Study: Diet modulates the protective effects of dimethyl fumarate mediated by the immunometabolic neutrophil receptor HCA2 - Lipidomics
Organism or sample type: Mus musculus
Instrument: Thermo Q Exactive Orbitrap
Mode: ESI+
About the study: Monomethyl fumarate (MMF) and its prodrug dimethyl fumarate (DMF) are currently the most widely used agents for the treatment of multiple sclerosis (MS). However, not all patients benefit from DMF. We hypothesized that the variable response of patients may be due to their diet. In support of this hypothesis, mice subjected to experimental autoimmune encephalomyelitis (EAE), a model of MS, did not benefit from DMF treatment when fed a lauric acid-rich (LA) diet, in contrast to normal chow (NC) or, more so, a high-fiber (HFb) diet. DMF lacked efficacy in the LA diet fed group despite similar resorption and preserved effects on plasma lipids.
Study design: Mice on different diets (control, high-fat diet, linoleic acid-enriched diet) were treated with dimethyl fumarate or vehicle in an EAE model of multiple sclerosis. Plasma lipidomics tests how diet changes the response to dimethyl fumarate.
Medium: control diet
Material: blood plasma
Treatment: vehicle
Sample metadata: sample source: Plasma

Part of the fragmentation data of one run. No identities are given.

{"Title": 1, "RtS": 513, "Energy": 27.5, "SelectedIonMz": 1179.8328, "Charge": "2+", "ms2": [[506.9685,0.05],[507.0338,0.06],[514.3375,0.05],[542.4922,0.72],[543.4960,0.14],[623.5069,0.13],[624.5147,0.07],[645.4882,1.00],[646.4917,0.36],[666.4852,0.78],[667.4905,0.14],[717.6467,0.05],[725.5596,0.27],[726.5657,0.08],[769.4817,0.47],[770.4893,0.13],[828.5527,0.42],[829.5590,0.13],[1598.6962,0.05],[1719.0826,0.05]]}

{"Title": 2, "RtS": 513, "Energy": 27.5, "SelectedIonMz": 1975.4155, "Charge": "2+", "ms2": [[371.4392,0.18],[507.1483,0.18],[542.4953,0.45],[620.0769,0.18],[645.4886,0.90],[646.4955,0.34],[666.4897,0.55],[667.4902,0.25],[725.5568,0.26],[769.4850,0.61],[770.4796,0.31],[795.5200,0.21],[806.5704,0.25],[828.5574,1.00],[829.5518,0.34],[957.6832,0.25],[1127.2965,0.20],[1475.2505,0.22]]}

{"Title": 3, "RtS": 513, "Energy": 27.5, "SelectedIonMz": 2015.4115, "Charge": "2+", "ms2": [[299.2387,0.13],[362.3833,0.13],[422.3672,0.18],[457.4820,0.15],[645.4891,1.00],[646.4948,0.52],[666.4875,0.34],[671.5135,0.36],[672.5116,0.26],[768.5012,0.22],[769.4853,0.43],[770.4850,0.35],[806.5732,0.75],[828.5551,0.60],[829.5656,0.38],[854.5781,0.28],[855.5793,0.24],[1600.2760,0.20]]}

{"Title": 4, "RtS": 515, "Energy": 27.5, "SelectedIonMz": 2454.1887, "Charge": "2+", "ms2": [[554.0817,0.08],[645.4863,1.00],[646.4914,0.40],[649.3065,0.08],[671.5087,0.20],[672.5114,0.14],[769.4835,0.65],[770.4827,0.38],[795.5001,0.13],[828.5520,0.86],[829.5593,0.38],[854.5768,0.28],[855.5767,0.16],[912.7755,0.09],[1260.2122,0.08],[1413.1754,0.10],[1485.8329,0.09],[1585.5597,0.09],[1749.1448,0.10],[2013.9550,0.10],[2829.1975,0.10],[2927.0437,0.09]]}

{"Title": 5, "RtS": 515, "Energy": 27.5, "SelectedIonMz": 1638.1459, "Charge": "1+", "ms2": [[184.0740,1.00],[185.0774,0.05]]}

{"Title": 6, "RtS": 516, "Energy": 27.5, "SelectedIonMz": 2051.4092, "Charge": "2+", "ms2": [[577.5718,0.04],[623.5136,0.10],[624.5092,0.05],[645.4881,1.00],[646.4900,0.40],[671.5035,0.28],[672.5081,0.11],[701.5593,0.08],[769.4792,0.67],[770.4835,0.26],[771.5033,0.05],[795.4950,0.17],[796.5003,0.08],[828.5538,0.64],[829.5582,0.33],[830.5658,0.05],[854.5704,0.21],[855.5769,0.09]]}

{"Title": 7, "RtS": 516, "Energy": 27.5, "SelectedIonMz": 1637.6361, "ms2": [[146.9823,0.04],[184.0739,1.00],[645.4870,0.07],[646.4913,0.08],[647.4946,0.06]]}

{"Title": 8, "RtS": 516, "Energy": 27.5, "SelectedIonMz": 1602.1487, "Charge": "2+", "ms2": [[300.9500,0.13],[308.4143,0.14],[401.6304,0.15],[453.0927,0.15],[577.5674,0.51],[578.5686,0.28],[645.4862,1.00],[646.4911,0.47],[647.4901,0.26],[701.5549,0.69],[702.5554,0.35],[760.6349,0.21],[761.6464,0.17],[769.4812,0.62],[784.6149,0.19],[828.5543,0.45],[829.5633,0.45],[855.5878,0.19],[1019.7222,0.19],[1135.5726,0.23],[1135.9170,0.18],[1713.7523,0.20]]}

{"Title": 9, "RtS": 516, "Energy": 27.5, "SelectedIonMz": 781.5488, "ms2": [[86.0967,0.05],[91.9498,0.17],[184.0740,1.00],[185.0772,0.10],[212.1054,0.10]]}

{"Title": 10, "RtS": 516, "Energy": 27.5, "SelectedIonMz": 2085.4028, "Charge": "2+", "ms2": [[386.8445,0.10],[507.1405,0.14],[645.4860,1.00],[646.4949,0.42],[671.5056,0.49],[672.5057,0.24],[769.4766,0.56],[770.4827,0.31],[795.4896,0.21],[796.5110,0.15],[828.5510,0.79],[829.5588,0.35],[854.5696,0.29],[855.5671,0.19],[1237.6503,0.14],[1775.3259,0.14],[2649.2834,0.15],[3991.7300,0.22]]}

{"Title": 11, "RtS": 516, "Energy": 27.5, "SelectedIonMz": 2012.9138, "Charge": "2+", "ms2": [[542.4963,0.34],[543.4955,0.21],[577.5630,0.22],[645.4870,1.00],[646.4954,0.41],[666.4866,0.34],[667.4900,0.19],[671.5070,0.71],[672.5082,0.39],[701.5583,0.24],[725.5652,0.49],[760.6344,0.26],[769.4776,0.72],[770.4839,0.23],[795.4980,0.53],[796.5035,0.32],[828.5519,0.92],[829.5579,0.53],[854.5729,0.64],[855.5688,0.25],[1602.1416,0.17],[1602.5372,0.19]]}

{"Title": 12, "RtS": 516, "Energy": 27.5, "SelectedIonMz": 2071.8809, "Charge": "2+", "ms2": [[307.1781,0.17],[321.6235,0.11],[394.6588,0.12],[472.4606,0.13],[507.1882,0.18],[636.3742,0.15],[645.4880,1.00],[646.4916,0.43],[671.5034,0.54],[672.5117,0.28],[769.4862,0.79],[770.4874,0.38],[795.4998,0.32],[828.5450,0.77],[829.5659,0.30],[854.5753,0.20],[855.5766,0.28],[1196.9586,0.18],[1602.1372,0.26],[1722.2699,0.17],[2264.9832,0.18],[3345.8701,0.19]]}

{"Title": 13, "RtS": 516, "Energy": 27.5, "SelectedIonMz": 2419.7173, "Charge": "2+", "ms2": [[382.1383,0.21],[405.8884,0.20],[532.8271,0.25],[545.4827,0.25],[576.3276,0.24],[645.4871,1.00],[646.4987,0.36],[671.5087,0.44],[701.5544,0.52],[753.8091,0.27],[760.6293,0.37],[769.4771,0.63],[828.5543,0.93],[854.5725,0.37],[1069.0963,0.31],[1269.9014,0.39],[1516.0632,0.33],[2202.8416,0.34],[3267.5200,0.33],[4303.2544,0.33]]}

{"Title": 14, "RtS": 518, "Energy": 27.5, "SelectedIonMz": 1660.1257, "ms2": [[146.9823,0.26],[198.0903,0.06],[577.5685,0.06],[623.5100,0.10],[645.4875,0.87],[649.5200,0.12],[671.5029,1.00],[769.4805,0.36],[795.4979,0.35],[828.5536,0.21],[854.5764,0.16]]}

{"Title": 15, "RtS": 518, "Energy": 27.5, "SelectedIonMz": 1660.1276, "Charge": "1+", "ms2": [[146.9822,0.45],[198.0896,0.08],[513.2393,0.06],[577.5635,0.06],[623.5006,0.10],[645.4878,0.98],[646.4911,0.53],[649.5258,0.10],[650.5286,0.05],[671.5026,1.00],[672.5070,0.62],[701.5594,0.06],[769.4808,0.31],[770.4863,0.21],[795.4957,0.26],[796.4931,0.18],[828.5576,0.18],[829.5560,0.12],[854.5666,0.19],[855.5797,0.11]]}

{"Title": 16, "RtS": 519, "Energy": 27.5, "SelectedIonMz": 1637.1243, "ms2": [[146.9823,0.35],[184.0739,1.00],[198.0894,0.07],[305.7882,0.05],[393.8830,0.05],[621.4875,0.08],[622.4894,0.06],[623.5023,0.09],[645.4875,0.49],[646.4902,0.67],[647.4932,0.40],[648.4973,0.14],[671.5070,0.19],[672.5048,0.12],[769.4863,0.17],[770.4892,0.19],[771.4883,0.15],[772.4958,0.06],[795.5110,0.06],[829.5648,0.15],[830.5657,0.14],[1628.2952,0.07]]}

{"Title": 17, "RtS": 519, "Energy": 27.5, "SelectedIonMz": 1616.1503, "ms2": [[184.0739,1.00],[185.0771,0.14],[186.0788,0.05],[577.5684,0.06],[645.4854,0.05],[701.5571,0.05]]}

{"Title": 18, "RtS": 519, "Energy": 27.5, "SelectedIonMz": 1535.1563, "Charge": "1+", "ms2": [[184.0739,1.00],[185.0768,0.07]]}

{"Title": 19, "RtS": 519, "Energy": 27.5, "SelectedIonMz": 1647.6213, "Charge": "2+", "ms2": [[227.0049,0.05],[307.8410,0.07],[577.5652,0.20],[645.4874,1.00],[646.4930,0.19],[671.5037,0.45],[672.5064,0.14],[701.5579,0.35],[702.5583,0.14],[760.6389,0.17],[769.4771,0.62],[770.4907,0.22],[774.8911,0.08],[795.4973,0.23],[828.5518,0.53],[829.5555,0.13],[854.5693,0.25],[855.5743,0.12],[1548.1388,0.10]]}

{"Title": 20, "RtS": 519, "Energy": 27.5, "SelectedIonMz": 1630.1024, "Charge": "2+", "ms2": [[358.7088,0.23],[441.9990,0.22],[645.4839,1.00],[646.4860,0.40],[671.5038,0.53],[672.3892,0.25],[672.5023,0.36],[701.5549,0.43],[702.5703,0.35],[760.6378,0.39],[769.4800,0.65],[770.4876,0.40],[828.5637,0.45],[854.5676,0.49],[1073.9022,0.26],[1799.4041,0.28],[2061.9519,0.31]]}

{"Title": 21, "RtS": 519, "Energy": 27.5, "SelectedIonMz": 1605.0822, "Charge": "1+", "ms2": [[146.9825,0.06],[161.0622,0.05],[184.0739,1.00],[185.0773,0.09],[223.0278,0.04],[398.2509,0.05],[417.6471,0.05],[542.4832,0.07],[578.5701,0.06],[623.1749,0.08],[645.4916,0.09],[671.5074,0.07],[828.3022,0.06],[1251.9849,0.07]]}

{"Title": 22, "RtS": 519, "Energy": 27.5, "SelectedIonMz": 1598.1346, "ms2": [[146.9816,0.18],[184.0739,1.00],[200.3406,0.05],[275.7421,0.05],[351.6985,0.06],[433.0054,0.07],[506.9529,0.09],[556.8774,0.07],[577.5667,0.13],[578.5660,0.08],[616.7234,0.07],[645.4893,0.28],[646.4911,0.14],[666.4836,0.07],[671.5060,0.10],[674.5229,0.06],[686.5267,0.07],[769.4794,0.10],[1092.7791,0.08]]}

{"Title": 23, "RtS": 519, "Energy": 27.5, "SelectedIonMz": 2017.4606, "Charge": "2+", "ms2": [[327.8339,0.12],[350.3694,0.11],[577.5618,0.46],[578.5675,0.21],[645.4865,1.00],[646.4918,0.35],[671.5065,0.38],[672.5030,0.21],[701.5574,0.66],[702.5612,0.40],[760.6340,0.44],[761.6312,0.29],[769.4784,0.56],[770.4812,0.25],[795.5092,0.27],[828.5513,0.73],[829.5488,0.27],[854.5663,0.36],[855.5771,0.18],[903.5482,0.16],[1050.5272,0.18],[4008.4417,0.20]]}

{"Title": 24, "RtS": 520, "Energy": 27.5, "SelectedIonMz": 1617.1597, "ms2": [[113.8769,0.04],[125.0004,0.07],[146.9824,0.09],[176.8469,0.05],[184.0741,1.00],[185.0768,0.09],[211.6998,0.05],[230.3240,0.06],[258.7994,0.06],[417.1057,0.07],[645.4894,0.15],[646.2042,0.09],[672.5023,0.09]]}

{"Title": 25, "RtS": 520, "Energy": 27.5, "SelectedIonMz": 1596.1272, "ms2": [[146.6244,0.18],[146.9823,0.43],[150.9691,0.19],[159.1277,0.17],[161.8446,0.22],[184.0738,0.81],[227.6161,0.22],[367.8731,0.26],[577.5687,0.85],[578.5691,0.41],[597.9719,0.28],[599.6412,0.31],[645.4926,1.00],[671.5091,0.47],[672.5070,0.48],[701.5589,0.53],[702.5641,0.40],[760.6346,0.33],[769.4850,0.33],[828.5564,0.35]]}

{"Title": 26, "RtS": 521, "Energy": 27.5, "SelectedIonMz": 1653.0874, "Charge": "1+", "ms2": [[114.7359,0.12],[118.8932,0.11],[129.5838,0.13],[146.0867,0.16],[146.9817,0.48],[155.5573,0.16],[184.0749,0.28],[204.7775,0.16],[228.9461,0.19],[236.5131,0.15],[313.5734,0.23],[315.4115,0.21],[645.4883,1.00],[646.4942,0.68],[671.5024,0.47],[769.4846,0.48],[847.3201,0.27],[1226.9839,0.24]]}

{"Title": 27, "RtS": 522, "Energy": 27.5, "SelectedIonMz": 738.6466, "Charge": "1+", "ms2": [[184.0740,1.00]]}

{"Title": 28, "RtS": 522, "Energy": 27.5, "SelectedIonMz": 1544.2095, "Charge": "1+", "ms2": [[184.0740,1.00],[185.0770,0.05]]}

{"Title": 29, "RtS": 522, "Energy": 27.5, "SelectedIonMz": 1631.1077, "ms2": [[146.9823,0.07],[184.0740,1.00],[185.0781,0.04],[272.1388,0.05],[351.2900,0.05],[436.7120,0.05],[549.3741,0.05],[574.7319,0.05],[577.5735,0.07],[645.4970,0.14],[671.5023,0.06],[701.5609,0.07],[769.4758,0.06],[829.5811,0.06],[965.4764,0.06],[1314.0028,0.07]]}

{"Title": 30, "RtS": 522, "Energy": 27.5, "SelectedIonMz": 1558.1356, "ms2": [[146.9819,0.39],[147.7634,0.16],[184.0734,1.00],[207.1816,0.19],[446.8568,0.23],[498.9361,0.27],[542.4922,0.41],[577.5651,0.66],[645.4889,0.40],[654.0466,0.25],[666.4832,0.29],[671.5059,0.32],[701.5679,0.29],[916.4807,0.26],[1149.8267,0.31]]}

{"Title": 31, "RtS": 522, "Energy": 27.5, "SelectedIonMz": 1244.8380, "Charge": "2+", "ms2": [[204.3519,0.08],[220.0507,0.08],[283.2758,0.08],[289.3620,0.10],[306.4195,0.09],[337.9794,0.09],[577.5662,0.34],[645.4858,1.00],[646.4961,0.25],[648.5609,0.10],[671.5047,0.71],[672.5078,0.19],[701.5610,0.31],[769.4821,0.60],[770.4865,0.16],[795.5038,0.21],[828.5556,0.27],[854.5717,0.28],[1058.8322,0.12],[1508.9210,0.12],[2195.6667,0.13]]}

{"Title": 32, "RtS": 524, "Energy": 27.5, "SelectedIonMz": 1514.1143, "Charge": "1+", "ms2": [[184.0739,1.00]]}

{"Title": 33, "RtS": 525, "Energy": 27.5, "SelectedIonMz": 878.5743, "ms2": [[85.9276,0.46],[91.9485,1.00],[91.9544,0.67],[227.6768,0.39],[367.4636,0.43]]}

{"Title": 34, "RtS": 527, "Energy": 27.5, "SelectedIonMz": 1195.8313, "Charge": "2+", "ms2": [[313.2750,0.04],[599.5038,0.07],[621.4877,1.00],[622.4906,0.29],[745.4800,0.46],[746.4827,0.15],[804.5540,0.44],[805.5552,0.14]]}

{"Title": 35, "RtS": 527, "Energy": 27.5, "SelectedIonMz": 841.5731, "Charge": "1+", "ms2": [[58.9970,0.31],[87.0446,0.52],[89.0602,0.73],[91.9493,1.00],[91.9552,0.74],[133.0865,0.67],[151.1472,0.35],[179.1400,0.43],[184.0744,0.66],[275.9970,0.40],[309.2790,0.46]]}

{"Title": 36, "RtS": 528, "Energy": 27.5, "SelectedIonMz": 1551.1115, "ms2": [[124.9998,0.05],[146.9818,0.04],[184.0739,1.00],[185.0764,0.12],[198.0896,0.04],[571.4784,0.05],[621.4913,0.18],[622.4908,0.05],[745.4810,0.08],[804.5648,0.05],[842.2169,0.05],[857.1816,0.05],[1008.8828,0.05]]}

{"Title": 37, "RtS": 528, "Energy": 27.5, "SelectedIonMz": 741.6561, "ms2": [[91.9468,0.04],[91.9528,0.17],[184.0740,1.00],[185.0773,0.29],[186.0784,0.22]]}

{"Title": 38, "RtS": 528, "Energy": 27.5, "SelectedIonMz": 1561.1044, "ms2": [[146.9819,0.27],[184.0739,1.00],[194.2651,0.20],[246.5349,0.26],[380.3757,0.24],[507.7963,0.25],[621.4916,0.56],[681.0574,0.35],[805.0479,0.28]]}

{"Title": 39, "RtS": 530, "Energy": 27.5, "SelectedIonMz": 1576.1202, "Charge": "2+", "ms2": [[313.2757,0.05],[478.3312,0.08],[526.3304,0.18],[599.5046,0.09],[621.4870,1.00],[622.4917,0.48],[623.4989,0.06],[745.4802,0.54],[746.4833,0.29],[782.5721,0.36],[783.5732,0.15],[804.5543,0.78],[805.5567,0.36],[806.5611,0.06],[1184.8331,0.05],[1576.1163,0.05]]}

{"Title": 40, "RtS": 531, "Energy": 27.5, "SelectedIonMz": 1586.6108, "ms2": [[146.9823,0.20],[313.2745,0.05],[599.5062,0.08],[621.4876,1.00],[622.4908,0.14],[745.4804,0.36],[746.4813,0.06],[804.5544,0.25],[805.5588,0.04]]}

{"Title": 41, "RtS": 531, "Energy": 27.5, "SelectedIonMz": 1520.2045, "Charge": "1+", "ms2": [[184.0739,1.00]]}

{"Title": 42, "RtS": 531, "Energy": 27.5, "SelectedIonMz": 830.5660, "ms2": [[86.0967,0.47],[89.0600,0.05],[91.9510,0.31],[95.0864,0.05],[146.9824,0.95],[184.0742,0.30],[339.2918,0.07],[467.3454,0.04],[526.3258,0.05],[625.5165,0.14],[647.5039,1.00],[771.4871,0.13]]}

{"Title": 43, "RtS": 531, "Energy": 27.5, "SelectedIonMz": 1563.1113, "ms2": [[184.0740,1.00]]}

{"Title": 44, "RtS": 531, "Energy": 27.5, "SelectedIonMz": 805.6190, "ms2": [[86.0967,0.41],[87.1000,0.05],[91.9498,0.04],[146.9823,0.95],[147.9859,0.04],[184.0739,0.23],[313.2749,0.07],[314.2782,0.05],[600.5085,0.10],[621.4873,0.13],[622.4909,1.00],[746.4827,0.12]]}

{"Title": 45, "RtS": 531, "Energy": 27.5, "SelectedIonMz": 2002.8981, "ms2": [[147.8727,0.16],[170.4219,0.17],[184.0736,1.00],[193.2753,0.19],[247.5801,0.24],[260.0929,0.21],[514.5513,0.26],[618.9679,0.25],[621.4878,0.98],[622.4905,0.27],[804.5547,0.38],[805.9342,0.27],[957.0972,0.31],[1003.8285,0.28],[1887.5153,0.35]]}

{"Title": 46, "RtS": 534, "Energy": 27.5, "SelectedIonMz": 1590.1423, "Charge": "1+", "ms2": [[184.0740,1.00]]}

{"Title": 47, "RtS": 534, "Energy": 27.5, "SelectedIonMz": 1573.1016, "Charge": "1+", "ms2": [[184.0740,1.00],[185.0775,0.05]]}

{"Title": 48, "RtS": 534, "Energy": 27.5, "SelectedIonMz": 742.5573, "ms2": [[91.9488,0.17],[91.9553,0.10],[184.0739,1.00]]}

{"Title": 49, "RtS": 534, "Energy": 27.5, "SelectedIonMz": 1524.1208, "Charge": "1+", "ms2": [[184.0740,1.00]]}

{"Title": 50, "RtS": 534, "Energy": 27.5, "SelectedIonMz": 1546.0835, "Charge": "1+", "ms2": [[184.0740,1.00],[621.4875,0.08],[782.5721,0.04]]}

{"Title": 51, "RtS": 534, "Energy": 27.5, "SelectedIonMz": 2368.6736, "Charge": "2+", "ms2": [[599.5031,0.09],[621.4877,0.88],[622.4925,0.19],[745.4803,0.66],[746.4844,0.11],[782.5743,0.06],[796.5896,0.05],[804.5543,1.00],[805.5552,0.24],[1586.1179,0.08],[1587.1154,0.05]]}

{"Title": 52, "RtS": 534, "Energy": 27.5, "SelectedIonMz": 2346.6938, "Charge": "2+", "ms2": [[621.4874,0.11],[622.4939,0.06],[745.4826,0.11],[782.5715,1.00],[783.5783,0.18],[796.5904,0.05],[804.5604,0.14],[805.5577,0.07],[1564.1434,0.17],[1565.1514,0.12],[2201.1018,0.04],[2976.3794,0.04]]}

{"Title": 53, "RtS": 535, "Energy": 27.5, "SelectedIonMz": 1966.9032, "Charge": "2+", "ms2": [[526.3303,0.05],[599.5085,0.07],[621.4879,0.89],[622.4922,0.29],[745.4815,0.65],[746.4855,0.19],[782.5688,0.31],[783.5756,0.13],[796.5908,0.06],[804.5532,1.00],[805.5579,0.32],[806.5578,0.07],[1564.1309,0.05],[1565.1613,0.05],[1587.1260,0.04]]}

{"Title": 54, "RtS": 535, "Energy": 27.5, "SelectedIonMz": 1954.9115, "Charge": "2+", "ms2": [[621.4936,0.12],[622.4940,0.04],[745.4877,0.07],[782.5720,1.00],[783.5732,0.34],[804.5572,0.17],[805.5618,0.04],[1564.1462,0.15],[1565.1469,0.09]]}

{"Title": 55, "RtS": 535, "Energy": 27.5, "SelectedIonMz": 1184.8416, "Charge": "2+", "ms2": [[184.0741,1.00],[248.7288,0.08],[254.1143,0.08],[313.7135,0.10],[358.4045,0.08],[526.3287,0.10],[563.6400,0.10],[621.4924,0.44],[622.4929,0.26],[745.4769,0.16],[804.5545,0.26],[1256.4452,0.11]]}

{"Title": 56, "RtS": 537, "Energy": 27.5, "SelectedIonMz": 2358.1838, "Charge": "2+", "ms2": [[371.2636,0.07],[447.5483,0.06],[507.1458,0.08],[621.4882,0.95],[622.4906,0.55],[623.4962,0.13],[647.5031,0.10],[709.3461,0.09],[714.6282,0.08],[745.4837,0.83],[746.4843,0.29],[780.5502,0.15],[781.5635,0.10],[782.5712,0.31],[783.5751,0.09],[804.5545,1.00],[805.5598,0.55],[806.5646,0.13],[830.5779,0.10],[831.5759,0.09],[1177.9868,0.08],[1586.0991,0.12]]}

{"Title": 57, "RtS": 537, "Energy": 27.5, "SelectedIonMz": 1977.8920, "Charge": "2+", "ms2": [[599.5090,0.07],[621.4877,1.00],[622.4888,0.26],[745.4807,0.63],[746.4808,0.16],[804.5539,0.82],[805.5571,0.26],[1586.1121,0.04]]}

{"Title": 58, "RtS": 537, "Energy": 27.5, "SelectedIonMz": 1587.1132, "ms2": [[146.9823,0.29],[184.0739,0.10],[198.0894,0.04],[313.2737,0.06],[489.2386,0.05],[599.5059,0.06],[600.5079,0.05],[621.4873,1.00],[622.4909,0.59],[745.4804,0.39],[746.4849,0.25],[804.5543,0.24],[805.5578,0.16]]}

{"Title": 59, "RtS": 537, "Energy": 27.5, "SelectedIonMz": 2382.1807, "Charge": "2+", "ms2": [[599.5057,0.07],[621.4875,0.94],[622.4909,0.28],[623.4946,0.06],[647.5027,0.25],[648.5125,0.06],[745.4806,0.64],[746.4844,0.20],[771.4932,0.17],[772.5040,0.06],[780.5513,0.04],[782.5768,0.05],[796.5962,0.04],[804.5547,1.00],[805.5580,0.34],[806.5626,0.07],[830.5693,0.21],[831.5650,0.10],[1586.1034,0.07]]}

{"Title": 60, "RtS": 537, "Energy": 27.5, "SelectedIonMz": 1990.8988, "ms2": [[146.9823,0.18],[184.0737,0.14],[198.0897,0.10],[313.2749,0.06],[599.5027,0.08],[621.4872,1.00],[622.4914,0.26],[647.5023,0.24],[648.5018,0.08],[745.4800,0.39],[746.4845,0.11],[771.4995,0.11],[804.5552,0.33],[805.5580,0.14],[830.5641,0.08],[831.5747,0.04]]}
